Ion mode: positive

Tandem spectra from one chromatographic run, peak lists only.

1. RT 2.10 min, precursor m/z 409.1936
```
142.0440 : 20
181.0550 : 22
181.0776 : 23
198.9697 : 19
209.0778 : 20
223.0958 : 33
227.0527 : 27
227.0981 : 17
241.1424 : 21
261.0865 : 18
264.1266 : 19
278.1579 : 27
327.0829 : 17
333.0694 : 20
361.1842 : 19
365.1586 : 30
368.2556 : 21
390.1928 : 19
391.1927 : 107
392.1787 : 19
407.1900 : 52
409.1971 : 1000
```

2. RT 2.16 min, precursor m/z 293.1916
```
123.1185 : 153
134.0631 : 76
134.1004 : 67
145.0483 : 235
145.0993 : 80
153.0877 : 67
168.9939 : 76
182.0445 : 128
184.1669 : 86
189.0558 : 98
193.1387 : 1000
194.1441 : 73
195.0244 : 73
202.1025 : 315
206.1216 : 86
206.1427 : 67
228.1212 : 80
229.0661 : 89
235.1092 : 73
248.0910 : 70
263.1068 : 73
293.1917 : 890
```

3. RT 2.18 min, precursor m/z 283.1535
```
87.0430 : 80
153.0860 : 56
161.0960 : 83
163.0671 : 71
166.1198 : 85
167.0692 : 68
169.0634 : 54
177.1412 : 51
198.1667 : 56
201.0656 : 63
217.1639 : 63
230.9094 : 63
243.0533 : 51
247.1324 : 56
247.1673 : 88
265.1332 : 182
266.1469 : 195
267.1263 : 56
281.0964 : 58
281.1363 : 124
281.1888 : 95
283.1512 : 1000
```

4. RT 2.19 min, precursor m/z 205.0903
```
95.0863 : 34
105.0327 : 27
108.0363 : 38
123.0785 : 32
126.0445 : 40
141.0858 : 40
145.0171 : 27
148.0563 : 49
149.0924 : 88
152.0307 : 44
161.0256 : 43
161.0628 : 55
161.1304 : 40
183.0845 : 47
189.0402 : 36
190.0422 : 22
205.0910 : 1000
```

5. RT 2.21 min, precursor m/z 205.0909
```
113.0321 : 27
125.9893 : 18
126.0439 : 39
127.0369 : 12
132.0183 : 17
135.0728 : 15
136.9919 : 12
139.0487 : 30
145.0110 : 21
148.0595 : 43
152.0630 : 23
155.0166 : 16
159.0316 : 12
160.0552 : 22
161.0704 : 41
163.0259 : 35
164.0495 : 21
177.0932 : 17
181.0442 : 19
183.0758 : 128
186.0566 : 22
205.0911 : 1000
```

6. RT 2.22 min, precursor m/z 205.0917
```
83.0833 : 22
103.0534 : 14
107.0854 : 20
111.0448 : 14
113.0568 : 22
134.0387 : 17
139.0518 : 89
145.0162 : 76
148.0551 : 17
149.0966 : 43
151.1245 : 18
152.0595 : 23
160.0408 : 16
161.0620 : 111
174.0663 : 20
181.0841 : 22
182.9747 : 22
183.0785 : 293
187.1019 : 25
187.1216 : 17
195.0646 : 20
205.0912 : 1000
```

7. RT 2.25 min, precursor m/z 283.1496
```
121.0615 : 38
125.0591 : 36
133.0876 : 37
149.0800 : 48
153.0210 : 43
161.1265 : 34
162.1068 : 34
167.0549 : 53
195.0819 : 47
209.0776 : 41
211.1379 : 41
221.1815 : 36
223.1367 : 41
224.0592 : 63
227.0980 : 44
229.0799 : 40
231.1389 : 36
265.1412 : 138
266.1124 : 41
266.1375 : 57
281.1585 : 40
283.1511 : 1000
```

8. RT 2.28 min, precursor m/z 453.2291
```
123.0408 : 100
181.0480 : 44
195.0337 : 47
197.1183 : 40
204.0847 : 40
209.1176 : 47
251.1284 : 68
265.1439 : 42
268.0781 : 44
268.1224 : 40
273.0776 : 51
296.1163 : 44
300.1039 : 47
361.1224 : 43
365.1765 : 40
391.1985 : 61
395.6903 : 51
435.2218 : 284
436.2237 : 107
437.2206 : 57
451.2025 : 139
453.2296 : 1000
```

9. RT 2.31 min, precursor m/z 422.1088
```
106.0273 : 194
109.0278 : 54
124.0365 : 274
125.0496 : 52
127.0359 : 43
137.0222 : 342
138.0257 : 62
166.0503 : 56
243.9218 : 49
250.0690 : 317
251.0741 : 47
262.1263 : 42
268.0826 : 359
269.0769 : 47
275.1021 : 42
363.1636 : 132
368.3610 : 45
391.1851 : 41
404.1000 : 191
407.2605 : 50
420.2022 : 39
422.1095 : 1000
```

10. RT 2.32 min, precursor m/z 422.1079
```
106.0258 : 115
124.0375 : 206
125.0415 : 30
127.0401 : 56
137.0234 : 209
138.0253 : 41
151.0442 : 33
196.0593 : 46
197.0787 : 47
208.0590 : 28
229.0729 : 29
232.0633 : 28
250.0733 : 296
251.0725 : 31
268.0813 : 387
269.0837 : 64
322.1082 : 27
363.1577 : 30
391.1943 : 73
404.0942 : 245
405.0970 : 40
422.1100 : 1000
```

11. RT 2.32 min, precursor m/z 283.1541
```
121.0649 : 54
151.0383 : 58
158.9944 : 56
161.0944 : 146
173.1011 : 56
175.1088 : 62
180.1012 : 60
181.1277 : 67
197.0405 : 58
225.0014 : 73
225.1191 : 58
232.0601 : 65
233.0737 : 65
247.1534 : 58
251.0872 : 120
262.1678 : 58
265.1062 : 65
265.1402 : 148
267.1807 : 125
268.1296 : 75
281.1271 : 90
283.1511 : 1000
```

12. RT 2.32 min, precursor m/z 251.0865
```
107.0509 : 424
116.0291 : 348
116.1080 : 370
121.0309 : 294
121.0550 : 250
123.1171 : 261
140.0517 : 348
147.0045 : 304
147.1255 : 370
148.0781 : 294
149.0997 : 250
188.0667 : 566
191.0715 : 391
197.0367 : 261
197.0720 : 294
206.0805 : 1000
216.0629 : 272
229.0432 : 261
233.1165 : 261
233.1352 : 326
234.1100 : 533
251.0829 : 848
```

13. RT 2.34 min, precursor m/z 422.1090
```
78.0291 : 64
81.0329 : 71
106.0291 : 372
109.0273 : 81
124.0113 : 81
124.0390 : 473
137.0217 : 131
137.0592 : 207
138.0233 : 79
138.0643 : 210
250.0711 : 301
267.0674 : 76
268.0815 : 1000
269.0830 : 160
333.0959 : 88
391.1951 : 77
404.0938 : 308
404.1393 : 81
404.1832 : 74
405.0972 : 71
405.1978 : 98
422.1104 : 950
```

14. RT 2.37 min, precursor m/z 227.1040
```
93.0755 : 23
99.0419 : 26
100.0449 : 36
100.9894 : 20
107.0781 : 22
111.1261 : 28
127.0634 : 19
146.1064 : 19
147.0855 : 21
158.1117 : 25
161.0670 : 61
163.0271 : 42
191.0733 : 24
196.0853 : 20
197.0344 : 20
205.0902 : 108
208.1434 : 44
209.1190 : 31
209.1548 : 45
218.0988 : 20
225.1122 : 20
227.1046 : 1000
```

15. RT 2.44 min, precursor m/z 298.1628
```
93.0684 : 47
102.0921 : 53
113.0618 : 60
120.0425 : 68
123.1164 : 90
139.1092 : 60
149.0565 : 60
170.0816 : 50
184.0039 : 80
186.0621 : 53
193.1394 : 79
195.0631 : 68
199.0825 : 49
203.1013 : 47
205.0695 : 52
208.9875 : 50
216.1220 : 46
239.0626 : 47
279.1322 : 90
296.1292 : 57
296.2007 : 46
298.1635 : 1000
```

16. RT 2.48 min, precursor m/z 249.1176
```
95.0430 : 22
99.0440 : 29
123.1190 : 23
126.0408 : 32
139.0511 : 57
145.0164 : 66
160.0573 : 35
161.0654 : 63
163.0278 : 66
171.0807 : 25
174.0729 : 62
183.0790 : 54
189.0411 : 26
203.1288 : 22
204.0394 : 22
205.0893 : 66
208.0526 : 22
215.0548 : 32
227.1052 : 157
228.1048 : 49
233.0711 : 45
249.1154 : 1000
```

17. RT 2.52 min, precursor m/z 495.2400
```
131.0708 : 19
137.0579 : 22
147.0783 : 24
151.0375 : 25
154.0916 : 21
163.0756 : 27
189.0953 : 19
202.0504 : 21
225.0984 : 24
251.1251 : 24
265.1076 : 39
267.1572 : 26
287.0337 : 22
297.1305 : 19
300.1219 : 20
323.1640 : 29
364.1070 : 22
369.1381 : 23
371.1354 : 20
437.2283 : 114
438.2307 : 21
495.2420 : 1000
```

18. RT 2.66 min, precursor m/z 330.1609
```
107.0874 : 33
137.0609 : 50
151.0730 : 46
153.0902 : 79
155.1093 : 48
158.0902 : 32
189.0540 : 46
209.1146 : 47
211.0756 : 46
211.1019 : 38
233.0701 : 71
237.0729 : 35
237.0896 : 59
264.1206 : 61
267.0967 : 36
277.0960 : 40
286.1322 : 69
286.1679 : 35
293.1219 : 53
308.1546 : 87
311.1265 : 52
330.1597 : 1000
```

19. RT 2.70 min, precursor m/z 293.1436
```
123.0776 : 28
136.0594 : 30
145.0180 : 112
161.0650 : 126
163.0274 : 43
174.0708 : 35
189.0441 : 194
196.0883 : 57
205.0933 : 34
207.0516 : 28
217.0913 : 27
218.0992 : 71
227.1018 : 30
233.0703 : 257
240.1161 : 47
249.1163 : 54
250.1212 : 27
251.0788 : 74
262.1183 : 35
271.1293 : 115
277.0938 : 133
293.1427 : 1000
```

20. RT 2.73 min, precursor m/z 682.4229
```
87.0477 : 61
89.0568 : 108
90.0623 : 42
127.0737 : 54
133.0848 : 355
134.0882 : 39
171.1019 : 45
175.1170 : 40
177.1122 : 149
181.0487 : 106
189.1149 : 108
221.1375 : 88
249.1110 : 61
267.1192 : 58
323.1635 : 45
323.1859 : 39
397.1775 : 40
474.2002 : 40
665.3910 : 526
666.3931 : 153
667.3987 : 72
682.4250 : 1000
```

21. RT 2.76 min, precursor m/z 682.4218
```
89.0578 : 527
133.0845 : 337
137.0587 : 134
145.0851 : 83
159.0597 : 72
177.1122 : 141
181.0527 : 207
221.1383 : 134
233.1373 : 108
277.1022 : 69
283.1781 : 93
353.1296 : 110
353.1824 : 79
354.1417 : 71
381.1832 : 67
397.2022 : 65
439.2168 : 67
613.3340 : 170
665.3972 : 697
666.4005 : 322
679.3919 : 151
682.4243 : 1000
```

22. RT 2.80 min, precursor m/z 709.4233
```
83.0465 : 59
87.0441 : 48
89.0574 : 363
101.0565 : 77
133.0851 : 433
134.0885 : 46
177.1109 : 138
221.1369 : 55
265.1645 : 71
277.1635 : 54
278.1719 : 48
321.1976 : 62
339.1868 : 44
365.2101 : 43
367.1593 : 44
367.1954 : 45
409.1952 : 46
447.1247 : 46
458.1932 : 48
516.3097 : 53
665.3981 : 82
709.4249 : 1000
```

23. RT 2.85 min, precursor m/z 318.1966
```
80.0523 : 208
87.0455 : 44
89.0577 : 1000
102.0672 : 264
111.0710 : 70
123.0444 : 36
124.0792 : 243
125.0877 : 36
133.0857 : 915
134.0856 : 35
146.0931 : 124
155.1001 : 246
164.1033 : 46
167.0325 : 67
168.1101 : 37
175.0950 : 38
177.1114 : 336
178.1137 : 56
181.0516 : 39
199.1232 : 76
221.1395 : 65
283.1651 : 34
```

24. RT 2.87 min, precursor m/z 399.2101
```
89.0601 : 14
97.0638 : 15
101.0557 : 14
125.0919 : 13
133.0831 : 59
144.0709 : 13
145.0476 : 12
166.0890 : 15
217.1039 : 18
226.0771 : 12
246.0625 : 12
261.1260 : 16
349.1843 : 36
361.1974 : 13
374.6872 : 14
381.0871 : 33
388.2191 : 60
393.2110 : 17
396.7020 : 128
397.2072 : 42
397.2647 : 17
399.2092 : 1000
```

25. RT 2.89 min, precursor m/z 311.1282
```
151.0385 : 103
182.0708 : 136
190.0781 : 105
194.0653 : 109
195.0791 : 103
199.0755 : 123
211.0715 : 208
218.0777 : 126
219.0821 : 225
222.0665 : 93
237.0890 : 571
238.0943 : 168
245.1022 : 91
248.0831 : 101
249.0905 : 99
251.1036 : 134
263.0747 : 123
275.1105 : 115
293.1147 : 259
309.1040 : 162
309.1656 : 1000
311.1250 : 601
```

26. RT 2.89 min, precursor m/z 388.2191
```
89.0580 : 1000
101.0555 : 193
133.0869 : 507
166.0914 : 308
175.0958 : 127
177.1082 : 118
188.1070 : 205
194.1033 : 170
203.1065 : 210
209.1591 : 161
217.1073 : 127
223.1406 : 153
225.1516 : 196
247.1326 : 208
261.1239 : 144
305.1595 : 156
328.0806 : 109
349.1851 : 323
351.1878 : 124
377.7327 : 164
384.2291 : 127
386.1940 : 205
```

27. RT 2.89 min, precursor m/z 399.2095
```
89.0595 : 145
97.0624 : 49
167.0700 : 266
187.0801 : 49
207.0649 : 81
211.0939 : 788
212.0914 : 73
217.0847 : 220
247.0981 : 84
247.1301 : 45
253.1107 : 45
269.1500 : 52
291.1048 : 51
330.1142 : 71
331.1191 : 50
337.1035 : 51
351.1194 : 116
383.1493 : 126
388.2188 : 56
396.7037 : 304
397.2192 : 283
399.2083 : 1000
```

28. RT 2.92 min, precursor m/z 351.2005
```
89.0581 : 1000
133.0848 : 263
144.0777 : 558
166.0897 : 510
168.1096 : 87
177.1119 : 256
178.0686 : 62
178.1133 : 72
188.1023 : 147
199.1269 : 96
210.1168 : 170
221.1407 : 191
223.1362 : 88
232.1314 : 77
310.0554 : 56
310.0952 : 151
311.0839 : 59
315.1912 : 58
331.1649 : 66
333.2101 : 58
334.1718 : 64
349.1905 : 119
```

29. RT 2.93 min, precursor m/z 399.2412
```
89.0580 : 1000
101.0587 : 95
133.0848 : 755
139.0858 : 59
145.0851 : 167
155.0987 : 85
161.0974 : 68
167.0683 : 56
177.1118 : 392
183.1104 : 53
189.1127 : 78
192.1182 : 51
195.1224 : 82
211.0954 : 165
221.1401 : 81
236.1442 : 60
283.1748 : 57
327.2050 : 103
331.1148 : 54
339.1964 : 60
371.2295 : 100
397.2206 : 55
```

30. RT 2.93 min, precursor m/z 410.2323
```
87.0416 : 88
89.0581 : 1000
90.0638 : 72
101.0581 : 65
133.0871 : 771
144.0741 : 141
145.0843 : 118
181.0933 : 74
188.1023 : 68
203.1068 : 102
216.1174 : 83
258.1562 : 65
269.1497 : 64
305.1540 : 146
349.1841 : 184
361.1834 : 169
388.2209 : 63
393.2179 : 176
394.2165 : 93
399.2498 : 119
405.2098 : 163
410.2270 : 254
```

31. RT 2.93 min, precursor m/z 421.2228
```
89.0585 : 51
133.0847 : 53
151.0388 : 17
167.0704 : 64
173.0577 : 24
190.0636 : 41
205.0877 : 90
207.0650 : 19
217.0866 : 57
235.0958 : 42
265.1059 : 43
305.1541 : 22
330.1106 : 33
349.1779 : 22
351.1262 : 21
383.1472 : 27
401.1733 : 22
410.2305 : 36
410.7387 : 17
418.7170 : 90
419.2160 : 49
421.2222 : 1000
```

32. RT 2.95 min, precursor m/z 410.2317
```
89.0581 : 1000
101.0572 : 124
117.0727 : 93
133.0845 : 751
139.0911 : 100
145.0872 : 122
151.0990 : 118
166.0903 : 81
177.1111 : 256
188.0992 : 113
211.1042 : 81
225.1250 : 204
247.1329 : 172
253.1375 : 88
305.1541 : 143
309.0849 : 100
349.1832 : 285
391.2231 : 100
393.2092 : 290
394.2227 : 102
405.2135 : 172
408.2236 : 147
```

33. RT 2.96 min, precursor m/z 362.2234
```
80.0513 : 197
89.0577 : 1000
90.0610 : 35
102.0656 : 245
111.0723 : 51
124.0812 : 180
125.0897 : 53
133.0853 : 790
134.0930 : 57
137.1030 : 26
146.0664 : 25
146.0933 : 140
155.0993 : 235
160.0721 : 35
175.1030 : 30
177.1120 : 528
199.1271 : 66
221.1382 : 128
243.1502 : 34
253.0824 : 27
265.1658 : 46
266.1670 : 28
```

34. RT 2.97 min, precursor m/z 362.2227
```
80.0519 : 124
87.0426 : 99
89.0580 : 761
90.0605 : 29
102.0663 : 258
107.0703 : 24
111.0713 : 31
124.0793 : 226
131.0716 : 36
133.0856 : 1000
134.0889 : 53
142.0944 : 29
146.0942 : 210
155.0989 : 433
168.1078 : 40
177.1120 : 429
178.1165 : 29
199.1260 : 151
221.1385 : 152
265.1640 : 35
309.1934 : 28
```

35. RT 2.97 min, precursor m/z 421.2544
```
87.0411 : 61
89.0579 : 1000
101.0584 : 131
133.0849 : 674
139.0857 : 87
145.0850 : 155
161.0999 : 93
167.0669 : 79
170.1047 : 71
173.0582 : 135
177.1124 : 362
189.1115 : 83
190.0659 : 70
195.1245 : 59
203.0693 : 88
205.0863 : 171
214.1346 : 71
217.0874 : 134
221.1374 : 76
235.0957 : 109
247.0951 : 53
371.2271 : 128
```

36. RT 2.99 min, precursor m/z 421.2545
```
87.0414 : 57
89.0579 : 1000
101.0588 : 90
133.0852 : 852
134.0866 : 70
145.0855 : 92
170.1043 : 51
173.0606 : 63
177.1124 : 356
189.1091 : 71
195.1217 : 58
205.0857 : 155
214.1306 : 67
217.0855 : 137
221.1388 : 78
235.0944 : 72
239.1499 : 64
265.1069 : 89
283.1758 : 68
327.2057 : 55
330.1113 : 51
383.2266 : 52
```

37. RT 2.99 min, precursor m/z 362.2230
```
80.0525 : 192
87.0449 : 46
89.0576 : 1000
90.0493 : 69
90.0601 : 71
102.0668 : 227
111.0710 : 66
124.0795 : 243
132.1306 : 41
133.0857 : 885
141.0895 : 42
143.0894 : 43
155.0984 : 400
164.1055 : 77
175.0958 : 41
177.1118 : 434
199.1266 : 95
221.1387 : 118
222.1346 : 42
319.1516 : 60
327.2158 : 43
362.2249 : 115
```

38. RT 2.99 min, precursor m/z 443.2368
```
89.0579 : 69
133.0866 : 73
166.0894 : 21
181.0983 : 14
210.1112 : 14
254.1333 : 14
269.1504 : 17
305.1557 : 17
317.1557 : 19
349.1793 : 20
361.1861 : 22
393.2104 : 25
405.1812 : 15
418.7211 : 21
432.2418 : 42
432.7547 : 25
437.2371 : 14
440.2277 : 66
440.7264 : 137
441.2284 : 78
441.7255 : 21
443.2357 : 1000
```

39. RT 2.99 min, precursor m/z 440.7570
```
89.0578 : 908
133.0852 : 966
153.0953 : 261
187.0931 : 242
203.0984 : 358
225.1292 : 338
233.0671 : 590
236.1370 : 251
269.1490 : 483
291.1582 : 329
349.1822 : 696
361.1850 : 251
375.1765 : 246
393.2075 : 242
419.2240 : 242
421.2570 : 338
432.2461 : 1000
432.7495 : 759
437.2325 : 382
438.2198 : 469
439.1528 : 333
439.2254 : 309
```

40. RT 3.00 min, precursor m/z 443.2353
```
89.0578 : 91
121.0611 : 23
133.0875 : 96
181.9881 : 22
187.0967 : 54
188.1008 : 36
189.0425 : 21
231.1201 : 49
264.0374 : 20
269.1467 : 19
275.1234 : 22
275.1465 : 37
305.1596 : 21
393.1935 : 23
405.2183 : 29
425.2316 : 19
432.2412 : 52
437.2418 : 39
440.2273 : 73
440.7285 : 115
441.2349 : 59
443.2375 : 1000
```

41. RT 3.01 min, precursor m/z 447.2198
```
89.0413 : 50
133.0613 : 33
139.0728 : 33
143.1008 : 33
153.0913 : 34
177.1159 : 32
205.1283 : 34
254.1284 : 34
275.1128 : 33
277.1473 : 38
281.0534 : 39
321.1614 : 36
325.1345 : 48
385.1796 : 42
385.2182 : 155
401.2200 : 60
402.0685 : 35
429.2517 : 50
437.1454 : 36
445.1113 : 128
445.2476 : 94
447.2173 : 1000
```

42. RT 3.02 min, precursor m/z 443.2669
```
87.0437 : 70
89.0581 : 884
101.0579 : 134
102.0662 : 68
131.0704 : 50
133.0851 : 1000
134.0880 : 66
145.0841 : 80
175.0967 : 54
177.1126 : 418
187.0939 : 59
192.1130 : 83
195.1255 : 79
221.1392 : 177
239.1494 : 116
258.1543 : 82
283.1734 : 131
327.1995 : 64
371.2243 : 87
383.2280 : 58
415.2556 : 48
440.7312 : 99
```

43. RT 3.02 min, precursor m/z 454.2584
```
89.0579 : 985
101.0581 : 166
133.0855 : 1000
145.0832 : 75
177.1121 : 316
194.1040 : 97
203.1056 : 74
217.1057 : 73
261.1311 : 121
269.1496 : 85
291.1619 : 73
302.1829 : 79
349.1851 : 149
361.1852 : 117
371.2226 : 116
393.2061 : 151
405.2152 : 104
437.2405 : 177
438.2431 : 87
443.2635 : 123
449.2376 : 179
454.2592 : 239
```

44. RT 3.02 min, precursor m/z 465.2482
```
89.0575 : 94
133.0866 : 59
172.0921 : 16
177.1107 : 32
189.0453 : 14
261.1288 : 14
269.1440 : 24
349.1867 : 23
361.1851 : 17
393.2098 : 29
405.2055 : 22
410.2306 : 17
437.2315 : 21
438.2364 : 14
440.2325 : 21
454.2597 : 96
454.7599 : 50
455.2691 : 14
462.2413 : 252
462.7417 : 208
463.2416 : 55
465.2489 : 1000
```

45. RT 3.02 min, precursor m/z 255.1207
```
81.0653 : 47
86.0571 : 84
93.0683 : 101
101.0438 : 64
107.0770 : 81
113.0569 : 78
121.0962 : 84
137.0980 : 92
145.0547 : 103
175.0750 : 47
179.1066 : 101
181.1178 : 81
195.0631 : 59
197.1255 : 47
206.1105 : 56
225.1127 : 75
231.0974 : 103
232.1238 : 73
237.1516 : 92
255.1201 : 1000
```

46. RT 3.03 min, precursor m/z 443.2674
```
87.0414 : 71
89.0579 : 791
101.0576 : 142
133.0852 : 1000
134.0904 : 64
145.0873 : 112
155.0968 : 64
161.0999 : 71
177.1127 : 461
189.1157 : 50
192.1173 : 42
195.1210 : 66
214.1294 : 46
221.1425 : 93
236.1457 : 64
258.1617 : 44
280.1707 : 42
283.1755 : 72
327.1999 : 83
371.2300 : 84
415.2527 : 54
440.7259 : 41
```

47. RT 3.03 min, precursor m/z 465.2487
```
89.0571 : 60
101.0570 : 18
133.0846 : 59
144.0733 : 16
173.0794 : 16
177.1092 : 41
233.0680 : 27
238.1333 : 19
305.1556 : 21
349.1850 : 33
393.2076 : 37
437.2306 : 20
438.2397 : 24
449.2335 : 30
450.2337 : 16
454.2551 : 110
454.7608 : 44
455.2615 : 15
462.2406 : 207
462.7413 : 167
463.2409 : 71
465.2485 : 1000
```

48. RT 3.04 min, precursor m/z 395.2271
```
80.0519 : 113
89.0580 : 1000
122.0631 : 106
133.0864 : 508
144.0762 : 585
155.1015 : 92
165.0849 : 78
166.0889 : 493
177.1122 : 398
178.1144 : 75
188.1024 : 411
199.1250 : 78
210.1141 : 281
217.1097 : 114
221.1382 : 138
254.1413 : 74
261.1332 : 102
262.1534 : 83
309.1911 : 75
375.2534 : 74
393.1862 : 131
393.2531 : 81
```

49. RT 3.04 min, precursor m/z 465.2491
```
87.0424 : 15
89.0573 : 98
133.0838 : 75
151.0398 : 16
177.1124 : 41
203.1092 : 15
210.1176 : 23
221.1451 : 20
233.0660 : 15
349.1838 : 23
393.2084 : 25
405.2248 : 17
437.2287 : 26
440.2255 : 17
449.2391 : 22
454.2558 : 106
454.7620 : 53
455.2506 : 17
462.2397 : 112
462.7394 : 216
463.2409 : 95
465.2495 : 1000
```

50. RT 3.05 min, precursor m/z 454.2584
```
89.0586 : 1000
102.0637 : 84
133.0847 : 766
144.0738 : 83
145.0871 : 142
155.0999 : 75
172.0930 : 93
175.0920 : 118
177.1123 : 251
232.1276 : 84
258.1631 : 86
305.1570 : 121
361.1837 : 116
393.2039 : 172
393.2305 : 115
394.2115 : 83
405.2119 : 76
437.2307 : 116
449.2351 : 142
451.2394 : 112
452.2380 : 80
454.2565 : 205
```

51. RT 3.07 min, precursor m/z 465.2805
```
87.0431 : 73
89.0581 : 1000
90.0618 : 73
101.0575 : 127
133.0850 : 956
134.0890 : 74
139.0857 : 66
145.0834 : 100
155.1004 : 62
161.1010 : 58
170.1057 : 53
177.1122 : 384
221.1411 : 75
236.1458 : 68
239.1494 : 63
258.1576 : 58
265.1649 : 65
283.1748 : 64
327.2038 : 61
339.2037 : 62
371.2300 : 57
462.2399 : 62
```

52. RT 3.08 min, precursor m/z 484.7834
```
89.0581 : 958
133.0831 : 652
145.0864 : 187
177.1125 : 250
221.1403 : 171
225.1225 : 193
261.1300 : 160
313.1663 : 91
349.1834 : 255
361.1937 : 154
405.2042 : 182
437.2427 : 143
438.2358 : 97
449.2444 : 171
462.2418 : 114
465.2815 : 239
465.7849 : 90
476.2697 : 1000
476.7755 : 459
477.2722 : 113
481.2611 : 201
483.2560 : 151
```

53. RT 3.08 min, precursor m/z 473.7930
```
87.0413 : 71
89.0583 : 1000
101.0585 : 126
133.0845 : 733
144.0782 : 84
145.0877 : 85
166.0888 : 86
175.0959 : 88
177.1119 : 389
188.1062 : 85
192.1161 : 70
221.1398 : 77
225.1226 : 80
239.1538 : 66
349.1835 : 65
361.1841 : 85
393.2088 : 190
405.2124 : 74
437.2348 : 154
449.2365 : 101
465.2782 : 181
465.7796 : 110
```

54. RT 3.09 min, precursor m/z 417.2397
```
80.0513 : 96
89.0579 : 1000
102.0663 : 115
133.0846 : 846
144.0768 : 683
146.0929 : 119
155.0984 : 339
166.0896 : 802
167.0700 : 231
173.0600 : 106
177.1119 : 765
188.1030 : 803
199.1278 : 122
210.1163 : 453
221.1382 : 255
232.1341 : 192
243.1541 : 89
254.1366 : 134
265.1635 : 182
309.1887 : 92
349.1824 : 83
415.1923 : 153
```

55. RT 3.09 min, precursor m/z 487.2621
```
89.0582 : 93
133.0843 : 79
177.1127 : 49
187.1012 : 28
231.1186 : 23
247.1353 : 27
275.1456 : 42
313.1686 : 27
335.1908 : 23
393.2110 : 31
429.2470 : 22
454.2650 : 20
462.2738 : 21
469.2605 : 34
476.2700 : 151
476.7712 : 55
481.2645 : 32
484.2514 : 243
484.7536 : 228
485.2560 : 122
485.7579 : 33
487.2621 : 1000
```

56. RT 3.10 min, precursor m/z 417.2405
```
80.0523 : 153
89.0574 : 1000
102.0681 : 125
110.9763 : 98
124.0772 : 168
133.0853 : 531
144.0766 : 705
155.1018 : 153
166.0903 : 104
167.0717 : 408
177.1144 : 391
188.1021 : 439
209.1171 : 104
210.1183 : 246
221.1405 : 102
232.1268 : 159
243.1473 : 96
254.1423 : 176
387.1537 : 119
414.7350 : 93
415.1942 : 132
417.2368 : 106
```

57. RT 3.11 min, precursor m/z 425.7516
```
89.0589 : 429
95.0474 : 303
133.0868 : 1000
166.0900 : 655
167.0726 : 289
177.1111 : 303
188.1069 : 401
210.1214 : 500
213.1096 : 549
232.1311 : 606
267.1253 : 289
278.1034 : 296
305.1759 : 282
331.2252 : 317
365.1910 : 289
406.2489 : 317
406.7508 : 296
417.2335 : 753
417.7428 : 528
423.1637 : 401
423.2345 : 760
424.2324 : 380
```

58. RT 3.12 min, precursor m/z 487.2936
```
87.0423 : 110
89.0582 : 1000
90.0619 : 79
101.0584 : 183
107.0669 : 60
131.0707 : 73
133.0859 : 991
134.0887 : 73
145.0886 : 112
170.1061 : 70
177.1119 : 568
189.1091 : 72
214.1292 : 86
221.1391 : 147
233.1376 : 65
236.1439 : 111
239.1518 : 152
258.1535 : 68
283.1740 : 110
327.1925 : 78
415.2578 : 73
484.2499 : 104
```

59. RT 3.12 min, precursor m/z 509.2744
```
89.0582 : 81
133.0846 : 78
144.0767 : 18
177.1120 : 24
181.0504 : 23
194.1033 : 18
269.1505 : 18
305.1520 : 16
361.1787 : 15
393.2092 : 24
405.2085 : 12
437.2337 : 23
476.2647 : 15
481.2615 : 25
493.2694 : 22
498.2851 : 91
498.7863 : 47
499.2832 : 15
506.2666 : 219
506.7705 : 154
507.2661 : 77
509.2758 : 1000
```

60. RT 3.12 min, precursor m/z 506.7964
```
87.0408 : 121
89.0569 : 677
101.0568 : 123
133.0858 : 705
134.0898 : 125
177.1151 : 202
181.0484 : 272
225.1199 : 115
233.0694 : 128
269.1504 : 156
291.1607 : 149
313.1728 : 140
349.1819 : 183
437.2346 : 185
481.2619 : 176
487.2935 : 213
495.8035 : 128
496.3091 : 113
498.2842 : 1000
498.7840 : 533
499.2865 : 176
505.2539 : 190
```

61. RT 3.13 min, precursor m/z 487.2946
```
87.0435 : 49
89.0577 : 650
90.0610 : 58
101.0599 : 89
133.0847 : 1000
134.0904 : 76
139.0826 : 42
145.0867 : 95
148.0927 : 39
151.0965 : 49
177.1115 : 346
183.1153 : 60
189.1130 : 76
195.1222 : 49
221.1391 : 147
233.1395 : 38
236.1444 : 46
258.1568 : 47
265.1608 : 56
283.1773 : 65
327.2026 : 59
371.2261 : 38
```

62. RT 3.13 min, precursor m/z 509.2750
```
89.0571 : 69
133.0842 : 68
177.1146 : 20
181.0492 : 24
269.1469 : 35
311.1458 : 15
393.2064 : 18
419.2282 : 16
437.2362 : 35
449.2340 : 43
481.2599 : 26
484.2566 : 17
493.2628 : 17
498.2159 : 19
498.2827 : 123
498.7905 : 39
506.2669 : 185
506.7661 : 190
507.2226 : 20
507.2696 : 93
507.7731 : 19
509.2750 : 1000
```

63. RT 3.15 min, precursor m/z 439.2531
```
89.0579 : 1000
133.0846 : 725
134.0886 : 73
144.0767 : 312
151.0777 : 59
155.0985 : 79
166.0900 : 379
177.1137 : 217
188.1044 : 387
199.1266 : 248
201.1278 : 72
209.0968 : 53
210.1202 : 114
211.1158 : 69
221.1390 : 91
232.1297 : 71
240.0969 : 64
254.1453 : 73
276.1540 : 59
428.2584 : 73
437.2484 : 198
437.2886 : 77
```
